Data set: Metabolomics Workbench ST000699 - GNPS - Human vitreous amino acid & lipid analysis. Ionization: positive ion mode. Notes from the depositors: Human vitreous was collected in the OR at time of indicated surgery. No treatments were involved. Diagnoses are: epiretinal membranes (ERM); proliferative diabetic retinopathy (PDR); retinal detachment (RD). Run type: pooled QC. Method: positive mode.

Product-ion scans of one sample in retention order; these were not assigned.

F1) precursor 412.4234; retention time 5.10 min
large (30-100%): 412.4200,395.3890,59.0626
medium (5-30%): 325.2983,88.1143,59.0684,354.3749,325.2818,378.0233,395.2826,395.3471
small (0-5%): 71.0902,395.3008,95.0821

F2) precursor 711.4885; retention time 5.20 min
large (30-100%): 614.4630,59.0617,413.2681,88.1158,607.3224

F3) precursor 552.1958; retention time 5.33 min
large (30-100%): 223.0634,281.0511,445.1185,429.0883,355.0682,207.0313,552.1955,341.0172
medium (5-30%): 371.1013,313.1158,225.0418,535.1710,299.0618,266.9970
small (0-5%): 209.0090,297.0797,265.0199,359.0289

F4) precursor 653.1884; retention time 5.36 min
large (30-100%): 653.1920,585.1811,59.0632,413.2776
medium (5-30%): 532.9426,424.8671,574.7997,569.1470,119.0913,382.8063,585.1407,315.0532,486.8567,468.7881,428.8926,262.9806,489.2559,444.8496

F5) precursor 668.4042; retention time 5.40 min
large (30-100%): 651.3797,595.3136
medium (5-30%): 668.4057,539.2546,159.0788,253.1237,215.1423,231.0726,309.1855
small (0-5%): 271.2057,651.3330,623.3608,175.0167,627.3638

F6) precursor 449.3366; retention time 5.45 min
large (30-100%): 59.0632,449.3387
small (0-5%): 431.4460,419.7648

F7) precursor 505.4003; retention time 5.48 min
large (30-100%): 505.4005,59.0633
medium (5-30%): 470.3721,400.9904,327.2422,323.2632,414.3532
small (0-5%): 117.0405,118.0412,328.2522,115.0898,150.0293,445.2389,443.0052

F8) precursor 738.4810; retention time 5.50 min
large (30-100%): 738.4793
medium (5-30%): 88.1125,721.4205
small (0-5%): 736.0615,721.3651,347.2103,721.4083,721.4329,348.3341,721.4503,437.2714

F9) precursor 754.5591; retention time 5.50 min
large (30-100%): 184.0726,102.1274,88.1140
medium (5-30%): 752.1713,737.4023

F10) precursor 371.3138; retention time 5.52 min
large (30-100%): 59.0622,166.9526,59.0709
medium (5-30%): 57.0807,371.3109,104.9902

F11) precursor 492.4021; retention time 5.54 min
large (30-100%): 102.1284,492.4068
medium (5-30%): 363.1693,475.2939,419.2382,307.1107
small (0-5%): 475.3107,60.0829,411.0948

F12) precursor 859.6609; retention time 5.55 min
large (30-100%): 859.6521,469.3290,413.2652
medium (5-30%): 184.0723
small (0-5%): 675.8002,623.5108

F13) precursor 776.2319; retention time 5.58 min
large (30-100%): 776.2276,371.1004,355.0692
medium (5-30%): 445.1190,429.0868,503.1057,741.1924,281.0498,341.0185,519.1387,297.0814,223.0618
small (0-5%): 266.9982,415.0331,389.1084,299.0602,359.0272,725.1581

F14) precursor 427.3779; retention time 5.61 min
large (30-100%): 185.1142,427.3830,315.2500,203.1268,121.1007
medium (5-30%): 59.0659,139.1093,257.0072
small (0-5%): 167.1158

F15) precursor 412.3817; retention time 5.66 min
large (30-100%): 412.3769
medium (5-30%): 297.2738,395.3861,156.1389
small (0-5%): 59.0663,227.2008,88.1140,338.3447,102.1266

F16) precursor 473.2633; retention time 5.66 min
large (30-100%): 473.2598,413.2613,59.0636
medium (5-30%): 352.8717,414.2701,391.3148,226.9636,413.2791
small (0-5%): 83.0634

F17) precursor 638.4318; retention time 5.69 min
large (30-100%): 621.3061,638.4326
medium (5-30%): 88.1130,509.1864,565.2509,335.1761,279.1121,619.3167,353.1909
small (0-5%): 453.1193,453.1532,354.1895,297.1296,432.1722,397.0559,223.0521,298.1276,271.2049

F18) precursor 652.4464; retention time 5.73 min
large (30-100%): 635.3659,652.4540
medium (5-30%): 102.1282
small (0-5%): 225.0680

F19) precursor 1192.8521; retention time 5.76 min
large (30-100%): 802.5516,801.5466
medium (5-30%): 219.1737,785.5263,220.1771
small (0-5%): 784.5253

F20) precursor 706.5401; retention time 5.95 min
large (30-100%): 706.5365,184.0727

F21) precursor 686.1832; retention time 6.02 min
large (30-100%): 686.1843,579.1018,563.0768,669.1579,281.0512,355.0692,429.0840,474.9995,651.1343
medium (5-30%): 505.0802,297.0829,223.0643,579.1276,341.0143,373.0846,400.9835,415.0374,299.0656

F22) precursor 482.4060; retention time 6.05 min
large (30-100%): 482.4003,465.3875,283.1747
medium (5-30%): 195.1014,441.3053,149.0963,133.0853,177.1101,441.2839
small (0-5%): 89.0614,232.9505,92.0716,88.1159,283.0546

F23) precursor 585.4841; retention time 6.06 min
large (30-100%): 585.4765,59.0634
medium (5-30%): 413.2603
small (0-5%): 169.1573

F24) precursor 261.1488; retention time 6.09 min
large (30-100%): 98.9773,201.0597,160.0058
medium (5-30%): 158.9912,140.0036,178.0056,99.9800,159.0014,160.0383,116.9864,176.9996,141.0033,200.0581,159.0296,134.9948,116.9818,201.0244,177.0410

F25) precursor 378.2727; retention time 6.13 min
large (30-100%): 378.2740,369.2696,162.9477
medium (5-30%): 264.2705,257.9706,222.0199,180.9592,256.9602,275.9759,184.0776,257.9619,93.0704
small (0-5%): 278.2834,240.0264,246.1442,86.0921,162.9703,362.2426

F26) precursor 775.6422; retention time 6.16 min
large (30-100%): 717.5884
medium (5-30%): 184.0728,775.6386

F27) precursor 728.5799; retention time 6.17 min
large (30-100%): 717.5852,680.4952
medium (5-30%): 184.0724,728.5763,556.5022
small (0-5%): 516.5140

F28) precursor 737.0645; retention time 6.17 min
large (30-100%): 737.0652
medium (5-30%): 534.5203,516.5156
small (0-5%): 517.5149,707.5212,697.4641,535.5244,707.0279,469.8042,470.3058,696.4769,712.5160,432.2261,670.4461,86.0970,535.4991,711.5284,707.5427

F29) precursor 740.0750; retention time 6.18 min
large (30-100%): 680.4954,556.5044
medium (5-30%): 681.4981,557.5093,740.0729
small (0-5%): 516.5116,146.9823

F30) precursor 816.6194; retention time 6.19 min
large (30-100%): 758.5670
medium (5-30%): 816.6163,184.0728
